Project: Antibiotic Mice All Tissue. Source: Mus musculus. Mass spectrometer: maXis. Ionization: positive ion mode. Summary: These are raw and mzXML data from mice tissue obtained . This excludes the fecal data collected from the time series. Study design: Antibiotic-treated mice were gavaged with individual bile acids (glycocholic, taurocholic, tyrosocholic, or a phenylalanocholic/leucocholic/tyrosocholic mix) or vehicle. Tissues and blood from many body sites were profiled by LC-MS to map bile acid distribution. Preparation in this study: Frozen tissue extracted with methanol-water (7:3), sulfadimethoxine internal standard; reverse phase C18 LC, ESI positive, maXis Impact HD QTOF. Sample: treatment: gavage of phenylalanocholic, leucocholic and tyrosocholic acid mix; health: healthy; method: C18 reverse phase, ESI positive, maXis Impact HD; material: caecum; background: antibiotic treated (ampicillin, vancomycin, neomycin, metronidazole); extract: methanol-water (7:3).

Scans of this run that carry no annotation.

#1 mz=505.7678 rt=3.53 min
'120.0813' '9'
'129.1008' '12'
'136.0746' '8'
'143.1157' '5'
'183.1499' '9'
'219.0730' '6'
'224.1148' '5'
'229.1544' '100'
'230.1605' '9'
'235.0803' '18'
'252.1083' '20'
'276.1044' '6'
'367.1356' '8'
'454.1634' '5'

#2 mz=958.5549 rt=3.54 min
'177.0527' '8'
'186.0779' '7'
'187.0968' '10'
'227.1380' '7'
'242.0791' '9'
'265.1584' '14'
'310.1733' '12'
'311.1619' '8'
'441.1971' '14'
'470.2183' '7'
'617.2397' '19'
'663.8931' '7'
'794.4311' '8'
'958.5560' '100'

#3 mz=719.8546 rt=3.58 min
'86.0966' '20'
'201.1218' '47'
'208.0615' '14'
'213.1211' '15'
'315.1632' '35'
'361.1787' '25'
'388.2133' '16'
'416.2163' '21'
'499.2486' '13'
'517.2111' '14'
'628.3442' '100'
'629.3302' '20'
'648.2943' '15'
'719.8606' '19'

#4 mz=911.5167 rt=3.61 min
'151.0379' '5'
'160.0427' '12'
'190.0411' '6'
'192.0617' '5'
'197.1275' '5'
'208.0630' '5'
'212.0962' '8'
'263.1324' '5'
'323.1599' '6'
'352.1059' '6'
'488.2257' '6'
'614.3529' '18'
'639.2878' '6'
'911.5172' '100'

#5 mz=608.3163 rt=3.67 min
'101.0704' '68'
'120.0796' '35'
'215.1376' '33'
'231.1120' '100'
'244.1642' '84'
'249.1228' '99'
'259.1055' '86'
'263.1393' '33'
'276.1328' '66'
'277.1198' '34'
'387.1667' '88'
'405.1745' '46'
'502.2478' '60'
'601.3213' '30'

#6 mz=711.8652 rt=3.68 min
'185.1647' '9'
'190.0506' '4'
'208.0602' '5'
'213.1588' '14'
'229.1537' '100'
'230.1554' '16'
'231.1198' '3'
'328.1806' '6'
'352.1076' '5'
'711.8580' '4'

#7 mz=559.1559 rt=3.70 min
'116.0687' '3'
'120.0801' '5'
'136.0749' '6'
'162.0546' '100'
'163.0583' '13'
'175.1178' '3'
'190.0488' '18'
'208.0597' '9'

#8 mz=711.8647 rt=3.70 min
'185.1647' '17'
'190.0485' '5'
'207.0646' '6'
'208.0556' '7'
'213.1593' '11'
'215.1422' '8'
'217.1165' '7'
'229.1537' '100'
'230.1572' '11'
'263.1431' '7'
'288.1410' '5'
'334.0951' '6'
'353.1576' '5'
'710.3631' '6'

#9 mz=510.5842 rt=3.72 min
'86.0954' '24'
'110.0717' '22'
'120.0795' '21'
'136.0765' '100'
'147.0419' '18'
'175.1164' '22'
'184.0699' '19'
'185.1264' '17'
'197.1333' '20'
'201.0876' '19'
'227.1031' '15'
'417.2504' '23'
'488.2802' '40'
'489.2875' '20'

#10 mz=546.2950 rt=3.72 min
'116.0717' '16'
'120.0826' '7'
'146.0804' '30'
'177.0529' '5'
'187.1079' '5'
'199.1805' '7'
'215.1393' '4'
'241.1557' '4'
'259.1656' '78'
'263.1381' '100'
'264.1430' '6'
'269.1456' '5'
'287.1598' '83'
'434.2256' '19'

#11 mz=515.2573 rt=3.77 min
'104.0526' '22'
'120.0808' '36'
'171.1111' '9'
'191.1179' '9'
'206.1002' '37'
'219.1126' '8'
'248.1583' '11'
'251.1208' '100'
'252.1236' '15'
'279.1159' '37'
'285.1543' '8'
'288.1364' '8'
'428.2499' '8'
'446.2588' '43'

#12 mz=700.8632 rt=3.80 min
'136.0751' '20'
'159.0898' '12'
'177.0594' '14'
'207.0632' '13'
'208.0557' '9'
'213.1262' '15'
'229.1537' '100'
'230.1615' '12'
'235.1086' '11'
'249.1594' '17'
'270.1465' '14'
'277.1567' '23'
'376.1823' '27'
'699.2880' '10'

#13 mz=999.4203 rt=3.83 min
'147.1137' '30'
'234.1445' '100'
'387.1502' '67'
'420.2249' '73'
'421.2271' '26'
'545.2394' '34'
'573.2304' '87'
'574.2274' '28'
'630.2564' '73'
'631.2609' '23'
'793.3145' '52'
'794.3168' '29'
'931.4266' '23'
'999.4291' '32'

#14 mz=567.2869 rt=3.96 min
'136.0753' '100'
'137.0756' '12'
'201.1181' '9'
'202.0898' '8'
'235.1176' '30'
'236.1210' '9'
'265.1165' '72'
'266.1197' '13'
'293.1120' '38'
'340.1982' '17'
'350.1344' '16'
'419.2375' '8'
'437.2479' '46'
'438.2517' '16'

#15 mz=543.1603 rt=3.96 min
'102.0519' '6'
'120.0832' '7'
'146.0604' '100'
'147.0479' '10'
'147.0646' '8'
'162.0554' '10'
'174.0534' '20'
'190.0501' '8'
'192.0648' '12'
'213.1544' '9'
'215.1360' '24'
'216.1463' '8'
'227.1741' '7'
'329.1723' '6'

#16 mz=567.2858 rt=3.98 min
'136.0752' '100'
'137.0788' '7'
'207.1242' '7'
'235.1180' '35'
'265.1181' '74'
'266.1209' '12'
'292.1292' '8'
'293.1136' '37'
'294.1144' '11'
'340.1971' '12'
'350.1336' '18'
'419.2409' '7'
'437.2494' '59'
'438.2545' '17'

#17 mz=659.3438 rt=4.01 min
'86.0959' '5'
'132.1055' '9'
'187.1470' '11'
'215.1383' '100'
'233.1477' '11'
'300.1183' '6'
'302.1660' '7'
'314.2066' '5'
'316.1866' '8'
'360.2235' '5'
'401.1702' '5'
'532.2587' '16'
'558.3131' '5'
'657.3747' '5'

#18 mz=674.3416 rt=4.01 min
'120.0827' '10'
'171.1171' '4'
'177.0566' '6'
'187.1430' '4'
'207.0733' '5'
'208.0571' '6'
'209.1020' '4'
'215.1384' '100'
'216.1408' '13'
'229.1532' '22'
'260.1064' '4'
'314.2055' '4'
'385.2070' '7'
'441.2063' '6'

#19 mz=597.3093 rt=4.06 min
'126.0212' '21'
'143.1202' '49'
'215.1351' '20'
'229.1567' '33'
'335.2359' '21'
'337.2497' '24'
'460.2483' '32'
'461.2534' '31'
'462.2665' '43'
'476.2960' '21'
'478.2622' '100'
'479.2654' '52'
'496.2666' '25'
'504.2856' '26'

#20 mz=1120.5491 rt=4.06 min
'177.0509' '10'
'207.0729' '13'
'268.0724' '10'
'380.1380' '10'
'497.2318' '18'
'590.2834' '9'
'628.3321' '99'
'629.3312' '30'
'651.3602' '16'
'741.4155' '24'
'890.3904' '16'
'989.4588' '22'
'990.4604' '19'
'1120.5475' '100'

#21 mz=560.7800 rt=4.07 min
'86.0959' '14'
'132.0995' '22'
'213.0880' '12'
'223.1069' '100'
'231.1706' '18'
'251.1027' '60'
'270.1100' '15'
'287.1339' '31'
'370.1739' '12'
'380.1478' '74'
'381.1493' '16'
'398.1677' '49'
'493.2277' '13'
'497.2353' '18'

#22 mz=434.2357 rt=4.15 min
'84.0816' '12'
'120.0815' '10'
'158.0887' '11'
'201.1231' '9'
'209.0565' '9'
'209.0916' '10'
'275.1989' '21'
'299.2015' '9'
'345.2258' '16'
'348.0791' '12'
'349.0549' '9'
'366.0948' '24'
'378.0980' '100'
'420.1428' '84'

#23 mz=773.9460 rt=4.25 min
'126.0214' '17'
'185.1296' '6'
'209.0839' '6'
'215.1399' '10'
'263.1407' '7'
'311.0890' '6'
'462.2697' '20'
'463.2570' '13'
'480.2784' '100'
'481.2812' '26'
'498.2799' '27'
'499.2896' '8'
'516.3075' '10'
'772.3395' '6'

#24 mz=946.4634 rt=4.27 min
'192.0695' '8'
'207.0657' '26'
'215.1378' '100'
'267.1637' '7'
'297.0925' '7'
'336.1122' '7'
'337.2542' '9'
'353.1051' '9'
'420.2389' '8'
'434.1859' '8'
'458.2016' '11'
'480.2912' '12'
'517.3107' '7'
'734.3489' '7'

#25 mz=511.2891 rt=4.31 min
'120.0818' '6'
'145.0294' '5'
'171.1485' '27'
'172.1526' '4'
'177.0543' '100'
'178.0552' '8'
'199.1444' '22'
'233.1625' '11'
'247.1436' '3'
'261.1601' '5'
'262.1399' '4'
'346.2125' '3'
'359.1868' '9'
'416.2134' '16'

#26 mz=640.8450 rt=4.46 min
'136.0742' '10'
'171.1457' '9'
'199.1448' '19'
'199.1803' '56'
'200.1836' '10'
'207.1114' '13'
'227.1746' '100'
'228.1776' '22'
'326.2443' '70'
'327.2448' '12'
'425.3111' '19'
'426.3138' '7'
'489.3055' '8'
'588.3734' '10'

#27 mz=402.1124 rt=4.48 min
'86.0906' '4'
'115.0869' '3'
'120.0825' '14'
'143.1190' '4'
'157.1002' '4'
'173.1263' '9'
'182.0565' '7'
'185.0929' '4'
'194.0594' '4'
'200.0543' '3'
'228.0466' '100'
'229.0528' '25'
'256.0385' '9'
'274.0555' '4'

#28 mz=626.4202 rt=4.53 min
'110.0734' '7'
'129.0986' '7'
'185.1329' '8'
'227.1763' '10'
'249.0773' '7'
'298.1968' '8'
'456.9918' '9'
'513.3286' '8'
'541.0145' '14'
'542.0164' '10'
'622.0378' '6'
'623.0308' '100'
'624.0341' '33'
'626.4115' '6'

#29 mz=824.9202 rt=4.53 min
'159.0862' '10'
'177.0544' '11'
'201.0836' '20'
'203.1020' '88'
'204.1036' '15'
'229.1542' '100'
'230.1551' '10'
'274.0983' '10'
'316.1861' '9'
'387.1540' '16'
'392.2098' '11'
'462.2639' '18'
'480.2699' '13'
'498.2878' '16'

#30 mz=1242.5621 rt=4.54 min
'229.1060' '4'
'229.1524' '100'
'230.1561' '11'
'392.1795' '3'
'392.2153' '13'
'393.2176' '4'

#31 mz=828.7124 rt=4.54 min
'159.0883' '4'
'201.0885' '6'
'203.1034' '7'
'216.1351' '4'
'229.1549' '100'
'230.1575' '17'
'254.1142' '8'
'272.1252' '11'
'274.1039' '7'
'387.1539' '15'
'392.2183' '4'
'462.2622' '4'
'573.2286' '6'
'630.2495' '6'

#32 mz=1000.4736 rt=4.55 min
'229.1534' '100'
'230.1585' '16'
'337.2541' '12'
'392.2162' '18'
'462.2648' '76'
'463.2687' '18'
'464.2655' '11'
'480.2752' '44'
'481.2751' '14'
'482.2792' '5'
'498.2866' '37'
'499.2888' '17'
'516.2987' '15'
'517.3017' '6'

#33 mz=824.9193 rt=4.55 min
'129.1016' '4'
'136.0766' '5'
'201.0900' '6'
'203.1020' '19'
'229.1564' '100'
'230.1612' '14'
'254.1110' '10'
'272.1266' '9'
'274.1021' '12'
'387.1488' '10'
'392.2223' '10'
'462.2736' '4'
'573.2285' '5'
'630.2491' '5'

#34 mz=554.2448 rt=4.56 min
'111.0777' '10'
'120.0821' '15'
'127.1145' '11'
'129.1008' '9'
'180.0645' '8'
'203.1069' '8'
'225.0980' '8'
'235.1090' '14'
'264.2022' '9'
'446.1702' '8'
'500.2108' '9'
'536.2321' '16'
'537.2333' '16'
'554.2490' '100'

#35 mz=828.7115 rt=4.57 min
'136.0761' '4'
'159.0925' '5'
'201.0855' '6'
'203.1026' '7'
'229.1544' '100'
'230.1579' '13'
'254.1116' '9'
'272.1236' '10'
'274.1040' '9'
'387.1508' '15'
'392.2176' '7'
'573.2310' '6'
'630.2528' '8'

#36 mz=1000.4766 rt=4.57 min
'229.1537' '100'
'230.1581' '11'
'337.2485' '14'
'392.1665' '10'
'392.2203' '20'
'462.2632' '74'
'463.2658' '14'
'464.2246' '12'
'480.2771' '38'
'481.2809' '21'
'498.2664' '32'
'498.2865' '33'
'499.2975' '19'
'516.2750' '21'

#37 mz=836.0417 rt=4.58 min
'148.0636' '8'
'177.0561' '9'
'201.0816' '12'
'208.0602' '9'
'229.1241' '7'
'229.1548' '100'
'230.1598' '12'
'261.1607' '8'
'263.1351' '7'
'337.2601' '13'
'462.2599' '26'
'545.2366' '7'
'571.2229' '8'
'688.3540' '7'

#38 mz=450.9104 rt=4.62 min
'110.0715' '46'
'137.0984' '13'
'145.0315' '20'
'156.0772' '17'
'177.0552' '100'
'186.1258' '17'
'197.1011' '14'
'197.1305' '15'
'214.1156' '22'
'215.1419' '22'
'233.1670' '13'
'279.2309' '15'
'285.1300' '13'
'325.1046' '15'

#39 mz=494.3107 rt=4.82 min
'133.0670' '24'
'134.0577' '23'
'136.0774' '32'
'148.0735' '29'
'161.0563' '25'
'174.0927' '24'
'177.0543' '21'
'245.1514' '48'
'258.1875' '19'
'287.1633' '20'
'312.1940' '100'
'313.1881' '34'
'330.2041' '49'
'331.0786' '37'

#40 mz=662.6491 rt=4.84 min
'104.0537' '13'
'119.0803' '59'
'120.0803' '33'
'171.1140' '10'
'178.0514' '12'
'186.0858' '10'
'195.0740' '23'
'202.1190' '24'
'212.1056' '10'
'213.1248' '11'
'230.1144' '100'
'231.1215' '11'
'443.1779' '12'
'572.2202' '11'

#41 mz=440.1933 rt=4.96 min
'110.0640' '4'
'110.0970' '4'
'117.0347' '6'
'129.1022' '4'
'145.0284' '28'
'173.1228' '4'
'177.0545' '100'
'178.0568' '15'
'265.1579' '4'
'291.1355' '5'
'307.1021' '5'
'325.1063' '20'
'326.1116' '5'
'351.0862' '8'

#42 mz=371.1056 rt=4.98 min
'85.0359' '5'
'121.1031' '6'
'136.1261' '5'
'150.0330' '5'
'155.0672' '7'
'165.0675' '6'
'167.0712' '8'
'169.0648' '5'
'182.0578' '11'
'192.1007' '5'
'200.0536' '6'
'228.0490' '100'
'229.0479' '10'
'230.0586' '5'

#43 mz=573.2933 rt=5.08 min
'116.0718' '10'
'120.0814' '8'
'154.0501' '5'
'170.0798' '14'
'172.0957' '14'
'204.0980' '5'
'239.1376' '11'
'263.1373' '15'
'267.1410' '4'
'283.1652' '100'
'284.1678' '10'
'311.1605' '21'
'313.1631' '4'
'458.2392' '6'

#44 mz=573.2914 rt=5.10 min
'116.0690' '8'
'120.0814' '6'
'129.0670' '5'
'136.0761' '4'
'170.0794' '15'
'204.1072' '4'
'239.1376' '5'
'263.1384' '16'
'267.1293' '6'
'283.1653' '100'
'284.1662' '16'
'285.1668' '4'
'311.1596' '19'
'458.2379' '5'

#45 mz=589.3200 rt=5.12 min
'116.0688' '7'
'167.1500' '5'
'176.1055' '6'
'177.1131' '5'
'187.1086' '5'
'220.0957' '100'
'221.1025' '16'
'222.0597' '8'
'222.1033' '7'
'229.1604' '5'
'267.1687' '7'
'289.1910' '12'
'333.1788' '5'
'407.1654' '6'

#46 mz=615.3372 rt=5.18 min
'145.0310' '12'
'165.0929' '15'
'177.0531' '100'
'178.0610' '26'
'234.1437' '7'
'250.1843' '7'
'341.1188' '7'
'341.1858' '7'
'369.1861' '7'
'387.1981' '7'
'437.1740' '44'
'438.1820' '15'
'525.2619' '7'
'613.2295' '10'

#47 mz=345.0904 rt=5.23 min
'94.0691' '5'
'146.0644' '6'
'159.0267' '7'
'161.0954' '8'
'165.0941' '10'
'169.0791' '9'
'182.0583' '7'
'183.0639' '7'
'184.0376' '5'
'190.0064' '5'
'194.0590' '19'
'228.0464' '100'
'229.0555' '20'
'230.0570' '11'

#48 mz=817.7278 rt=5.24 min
'173.1284' '100'
'174.1321' '10'
'201.1235' '84'
'202.1246' '11'
'251.0974' '7'
'316.1490' '95'
'317.1527' '14'
'395.2885' '9'
'451.2219' '23'
'479.2200' '38'
'480.2172' '14'
'637.2988' '11'
'665.2894' '15'
'666.2874' '8'

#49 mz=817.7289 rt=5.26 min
'136.0747' '9'
'159.0931' '7'
'173.1279' '100'
'174.1312' '11'
'201.1224' '84'
'251.1028' '13'
'316.1490' '95'
'317.1520' '20'
'451.2161' '25'
'479.2143' '41'
'480.2181' '12'
'637.3001' '11'
'665.2877' '13'
'766.3346' '9'

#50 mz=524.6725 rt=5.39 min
'106.0632' '26'
'160.0418' '100'
'161.0413' '14'
'162.0381' '10'
'201.0650' '9'
'229.1578' '9'
'267.1431' '14'
'289.0998' '8'
'297.1199' '10'
'333.0876' '27'
'334.0897' '10'
'345.2005' '8'
'346.2069' '14'
'522.3506' '8'

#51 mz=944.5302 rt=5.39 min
'129.0524' '15'
'141.0173' '18'
'147.0662' '17'
'203.1784' '13'
'217.1942' '20'
'305.0824' '9'
'315.2662' '9'
'365.3148' '9'
'383.3321' '8'
'405.3461' '13'
'423.3616' '75'
'424.3640' '23'
'441.3704' '100'
'442.3716' '28'

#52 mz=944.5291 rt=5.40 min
'141.0176' '26'
'147.0650' '16'
'159.0289' '14'
'163.0601' '13'
'189.1613' '13'
'191.1815' '10'
'219.1741' '10'
'247.2048' '10'
'315.2749' '10'
'423.3603' '87'
'424.3633' '40'
'441.3722' '100'
'442.3764' '35'
'599.3924' '11'

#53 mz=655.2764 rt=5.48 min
'86.1006' '4'
'110.0693' '5'
'129.1044' '4'
'157.0958' '5'
'158.0987' '3'
'165.0924' '9'
'197.0965' '3'
'199.1767' '3'
'214.1384' '3'
'245.0947' '3'
'245.1190' '3'
'247.1131' '3'
'298.1385' '3'
'655.2757' '100'

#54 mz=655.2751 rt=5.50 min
'120.0831' '4'
'165.0911' '3'
'172.1098' '2'
'173.1370' '2'
'185.0948' '3'
'186.1220' '3'
'213.1163' '3'
'229.1354' '3'
'273.1809' '4'
'298.1436' '3'
'312.1513' '2'
'461.2639' '4'
'479.2757' '3'
'655.2730' '100'

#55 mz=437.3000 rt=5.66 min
'97.0994' '6'
'101.0976' '9'
'134.0935' '8'
'138.1295' '7'
'204.1729' '100'
'205.1751' '16'
'206.1910' '7'
'239.0990' '6'
'254.1154' '6'
'267.2068' '38'
'268.2059' '7'
'275.2072' '9'
'276.1945' '23'
'339.2261' '12'

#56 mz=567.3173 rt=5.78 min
'116.0699' '9'
'137.0956' '6'
'151.0733' '24'
'152.0747' '5'
'177.0892' '8'
'191.1122' '6'
'198.0930' '64'
'199.0960' '9'
'205.1165' '11'
'226.0891' '100'
'227.0941' '19'
'244.1822' '5'
'277.1456' '6'
'339.1742' '16'

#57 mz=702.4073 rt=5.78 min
'86.0927' '5'
'116.0709' '7'
'159.0880' '7'
'184.0839' '7'
'201.1257' '5'
'207.1055' '5'
'229.1518' '5'
'287.1759' '18'
'333.1805' '100'
'334.1830' '27'
'342.1902' '6'
'446.2466' '7'
'474.2586' '7'
'475.2581' '6'

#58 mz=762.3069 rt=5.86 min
'192.1079' '6'
'205.1004' '5'
'217.1288' '6'
'245.1976' '6'
'260.1072' '9'
'299.1375' '39'
'300.1365' '8'
'302.1591' '6'
'457.1650' '9'
'475.1674' '100'
'476.1742' '24'
'477.1805' '5'
'480.2508' '5'
'678.3326' '6'

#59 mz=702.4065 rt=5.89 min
'116.0693' '6'
'199.1815' '6'
'229.1558' '4'
'287.1709' '9'
'288.1789' '4'
'315.1720' '3'
'333.1807' '100'
'334.1805' '19'
'402.2421' '4'
'446.2589' '4'
'474.2565' '10'
'587.3371' '5'

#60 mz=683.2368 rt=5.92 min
'81.0708' '6'
'177.1026' '10'
'183.1410' '6'
'201.1176' '6'
'214.1492' '7'
'241.0284' '6'
'292.1645' '6'
'299.1405' '100'
'300.1424' '22'
'379.0964' '8'
'397.1060' '25'
'398.1076' '10'
'438.7750' '6'
'622.0338' '10'

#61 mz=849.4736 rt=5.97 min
'119.0861' '15'
'135.0799' '7'
'184.0763' '5'
'281.1351' '8'
'287.1816' '9'
'295.1013' '5'
'315.1752' '7'
'415.2094' '24'
'416.2176' '10'
'437.1909' '100'
'438.1987' '22'
'480.2572' '20'
'481.2478' '10'
'734.4351' '6'

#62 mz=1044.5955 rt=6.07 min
'104.1082' '15'
'143.0361' '5'
'184.0748' '9'
'263.2359' '6'
'277.2086' '6'
'381.2555' '5'
'452.2679' '6'
'468.2572' '7'
'468.3111' '100'
'469.3118' '13'
'471.2240' '6'
'490.2900' '17'
'511.3402' '5'
'789.2838' '5'

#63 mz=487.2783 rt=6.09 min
'71.0756' '7'
'86.0936' '6'
'104.1078' '26'
'105.1129' '10'
'136.0811' '6'
'137.0835' '6'
'146.9804' '10'
'162.1086' '8'
'184.0717' '6'
'199.0976' '7'
'216.1438' '5'
'253.1150' '6'
'431.1740' '8'
'431.2138' '100'

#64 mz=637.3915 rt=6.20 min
'86.0954' '6'
'165.0901' '100'
'189.0938' '13'
'191.0652' '8'
'201.0530' '7'
'243.1010' '6'
'244.0900' '8'
'245.0976' '6'
'246.1296' '8'
'292.1904' '7'
'368.1167' '7'
'462.3281' '12'
'496.7753' '7'
'622.0641' '7'

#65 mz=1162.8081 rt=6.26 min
'104.1068' '7'
'386.2345' '3'
'494.3240' '15'
'495.3193' '3'
'516.3064' '100'
'517.3092' '27'
'518.3121' '5'
'1154.1433' '3'

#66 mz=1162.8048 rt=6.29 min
'104.1001' '7'
'193.0984' '6'
'293.1478' '6'
'362.2743' '6'
'434.2684' '7'
'494.3137' '9'
'516.3021' '100'
'517.2991' '11'
'517.3397' '11'
'518.2969' '9'
'524.2688' '6'
'539.2643' '5'
'583.1797' '6'
'663.4150' '7'

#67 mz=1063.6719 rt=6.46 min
'104.1059' '20'
'105.1149' '5'
'184.0760' '10'
'483.2550' '7'
'520.3401' '100'
'521.3408' '41'
'542.3251' '56'
'543.3212' '24'
'544.3371' '78'
'545.3405' '26'
'546.3384' '8'
'566.3167' '7'
'568.3357' '7'
'1063.6709' '22'

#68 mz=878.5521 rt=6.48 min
'104.1072' '25'
'184.0759' '5'
'256.1399' '5'
'313.2720' '19'
'314.2811' '6'
'461.2166' '5'
'483.2477' '24'
'484.2498' '11'
'516.2997' '6'
'520.3454' '16'
'542.3215' '100'
'543.3280' '43'
'544.3335' '10'
'566.3286' '7'

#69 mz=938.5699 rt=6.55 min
'184.0715' '8'
'216.0612' '17'
'282.2774' '6'
'313.2737' '100'
'314.2734' '16'
'315.2854' '7'
'393.2376' '10'
'436.2796' '27'
'437.2843' '7'
'454.2907' '94'
'455.2970' '42'
'456.2961' '7'
'476.2714' '18'
'518.3260' '9'

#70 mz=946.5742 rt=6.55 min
'149.1288' '4'
'155.0052' '5'
'173.0211' '4'
'184.0733' '80'
'185.0809' '4'
'290.2778' '5'
'308.2885' '9'
'444.2758' '6'
'462.2149' '4'
'462.2986' '55'
'463.2968' '15'
'496.3413' '100'
'497.3412' '11'
'518.3295' '4'

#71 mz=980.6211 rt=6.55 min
'184.0377' '5'
'184.0736' '100'
'185.0755' '6'
'313.2757' '8'
'436.2707' '6'
'454.2890' '13'
'496.2507' '3'
'496.3387' '72'
'497.3422' '16'
'498.3474' '4'
'518.3215' '13'
'519.3171' '3'
'530.3171' '3'

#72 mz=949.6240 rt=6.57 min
'184.0730' '100'
'185.0769' '6'
'478.3293' '3'
'496.3381' '93'
'497.3403' '23'

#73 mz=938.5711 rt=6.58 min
'184.0680' '4'
'216.0642' '8'
'282.2868' '4'
'313.2731' '59'
'314.2747' '9'
'393.2449' '6'
'394.2429' '3'
'436.2792' '22'
'437.2831' '6'
'454.2916' '100'
'455.2952' '16'
'456.3068' '4'
'476.2716' '6'
'518.3141' '6'

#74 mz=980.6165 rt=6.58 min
'184.0726' '100'
'185.0755' '9'
'313.2737' '5'
'436.2786' '3'
'454.2950' '16'
'478.3250' '3'
'496.3385' '86'
'497.3423' '24'
'498.3432' '5'
'518.3173' '9'

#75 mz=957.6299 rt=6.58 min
'184.0729' '100'
'185.0763' '7'
'313.2827' '6'
'454.2852' '13'
'466.3184' '5'
'476.2727' '25'
'496.3378' '65'
'497.3496' '15'
'504.3010' '8'
'505.3140' '6'
'506.3712' '11'
'508.2639' '8'
'508.3443' '15'
'518.3230' '13'

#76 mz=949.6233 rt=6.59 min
'184.0724' '100'
'185.0730' '6'
'496.3384' '98'
'497.3419' '26'
'498.3425' '3'

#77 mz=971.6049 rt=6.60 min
'146.9835' '5'
'184.0736' '50'
'295.2236' '4'
'313.2700' '20'
'314.2730' '7'
'454.2880' '10'
'459.2430' '16'
'496.3427' '16'
'518.2656' '10'
'518.3188' '100'
'519.3206' '23'
'520.1953' '5'
'520.3430' '17'
'521.3290' '6'

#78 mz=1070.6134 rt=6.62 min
'184.0730' '12'
'313.2703' '12'
'314.2751' '5'
'436.2841' '8'
'437.2774' '5'
'450.2996' '5'
'454.2924' '100'
'455.2969' '20'
'456.2980' '5'
'496.3373' '33'
'497.3428' '10'
'498.3589' '3'
'518.3138' '11'

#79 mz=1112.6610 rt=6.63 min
'104.1069' '5'
'184.0728' '10'
'478.3291' '3'
'496.3375' '100'
'497.3434' '31'
'498.3499' '5'
'518.3210' '11'

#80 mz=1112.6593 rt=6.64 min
'104.1070' '5'
'184.0688' '7'
'496.3391' '100'
'497.3446' '29'
'498.3473' '4'
'518.3216' '12'

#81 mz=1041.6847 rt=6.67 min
'104.1070' '20'
'184.0720' '22'
'496.3370' '100'
'497.3450' '20'
'498.3381' '7'
'518.3245' '6'
'546.3522' '63'
'547.3591' '15'
'548.3649' '5'
'1041.6906' '23'

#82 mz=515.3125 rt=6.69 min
'104.1065' '38'
'146.9814' '7'
'313.2729' '8'
'459.2452' '100'
'460.2519' '5'
'478.3269' '4'

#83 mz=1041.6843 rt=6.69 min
'104.1059' '26'
'184.0759' '10'
'478.3295' '5'
'496.3381' '96'
'497.3349' '23'
'498.3479' '6'
'518.3137' '14'
'546.2935' '7'
'546.3514' '100'
'547.3591' '38'
'548.3573' '4'
'991.6588' '5'
'1041.6843' '29'

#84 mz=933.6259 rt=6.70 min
'104.1064' '7'
'184.0724' '10'
'496.3368' '100'
'497.3403' '27'
'498.3432' '4'

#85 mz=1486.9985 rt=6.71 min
'496.3357' '48'
'497.3493' '11'
'975.6308' '8'
'991.5081' '4'
'991.6707' '100'
'992.5876' '5'
'992.6733' '44'
'993.6688' '11'
'994.6680' '12'
'1487.0054' '27'

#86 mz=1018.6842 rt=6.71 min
'104.1061' '20'
'184.0731' '12'
'438.2994' '33'
'439.2987' '9'
'440.3092' '10'
'496.3348' '100'
'497.3456' '20'
'518.3229' '34'
'519.3182' '21'
'522.3504' '50'
'1014.6507' '43'
'1015.6564' '43'
'1016.6630' '13'
'1018.6883' '92'

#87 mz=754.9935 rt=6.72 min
'104.1061' '35'
'105.1022' '4'
'184.0713' '15'
'459.2490' '18'
'496.3395' '100'
'497.3430' '25'
'498.3416' '6'
'499.3573' '3'
'518.3224' '83'
'519.3264' '22'
'520.3277' '4'

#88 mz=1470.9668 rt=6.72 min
'207.1024' '7'
'483.3220' '5'
'496.3364' '60'
'497.3416' '19'
'498.3354' '6'
'522.3488' '5'
'991.6765' '100'
'992.6733' '48'
'993.6755' '16'
'1013.6584' '5'
'1017.6352' '5'
'1056.5806' '5'
'1468.7303' '6'

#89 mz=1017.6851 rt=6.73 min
'104.1048' '10'
'184.0726' '67'
'438.2942' '31'
'439.3022' '7'
'459.2495' '6'
'478.3227' '5'
'496.3375' '100'
'497.3415' '22'
'518.3188' '38'
'519.3284' '9'
'522.3526' '78'
'523.3550' '24'
'524.3558' '6'
'1017.6864' '30'

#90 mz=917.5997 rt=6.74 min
'198.0525' '5'
'266.2831' '4'
'339.2875' '67'
'340.2913' '15'
'419.2525' '7'
'438.2944' '48'
'439.2991' '15'
'440.3074' '4'
'462.2955' '26'
'463.3027' '8'
'480.3058' '100'
'481.3119' '23'
'482.3145' '5'
'496.3332' '5'

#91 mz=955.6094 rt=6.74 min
'104.1046' '18'
'184.0741' '100'
'339.2859' '24'
'419.2574' '7'
'459.2452' '7'
'462.2983' '21'
'480.3039' '45'
'496.3396' '25'
'497.3454' '13'
'502.2914' '8'
'518.3208' '73'
'519.3193' '11'
'520.3400' '8'
'522.3532' '52'
